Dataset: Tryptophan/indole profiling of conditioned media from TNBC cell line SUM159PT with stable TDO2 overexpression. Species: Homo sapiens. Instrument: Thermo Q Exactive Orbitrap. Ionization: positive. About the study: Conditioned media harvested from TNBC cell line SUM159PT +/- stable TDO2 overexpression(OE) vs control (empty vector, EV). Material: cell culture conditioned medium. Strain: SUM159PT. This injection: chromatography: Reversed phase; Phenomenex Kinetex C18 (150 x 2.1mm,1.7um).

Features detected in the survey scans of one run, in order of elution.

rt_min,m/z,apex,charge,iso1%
1.25,309.166,2.3e4,-,-
1.25,190.107,1.6e4,-,-
1.25,93.021,1.2e4,-,-
1.26,137.046,1.9e5,-,-
1.26,281.113,1.2e5,1,16
1.26,283.103,3.2e4,-,-
1.27,87.004,4.9e4,-,-
1.28,91.027,1.7e5,-,-
1.28,139.050,1.1e5,-,-
1.28,367.149,8.2e4,-,-
1.28,102.532,3.8e4,-,-
1.28,352.653,2.5e4,-,-
1.28,130.533,2.0e4,-,-
1.28,172.133,1.7e4,-,-
1.28,129.052,1.6e4,-,-
1.28,106.992,1.4e4,-,-
1.29,167.013,5.6e5,-,-
1.29,81.520,3.1e5,-,-
1.29,148.018,2.2e5,-,-
1.29,110.522,1.7e5,-,-
1.29,99.014,1.5e5,-,-
1.29,198.001,3.1e4,-,-
1.29,189.997,2.2e4,-,-
1.29,81.053,1.6e4,-,-
1.29,142.123,1.4e4,-,-
1.29,185.984,1.3e4,-,-
1.29,129.055,1.3e4,-,-
1.29,187.133,1.2e4,-,-
1.29,97.968,1.2e4,-,-
1.29,136.022,1.1e4,-,-
1.29,113.968,1.0e4,-,-
1.29,120.024,4.0e5,-,-
1.29,164.995,2.4e4,-,-
1.29,193.930,1.5e4,-,-
1.29,215.979,1.4e4,-,-
1.29,151.937,1.3e4,-,-
1.29,141.066,1.3e4,-,-
1.29,195.099,1.2e4,-,-
1.30,172.157,1.9e4,-,-
1.30,197.117,1.0e4,-,-
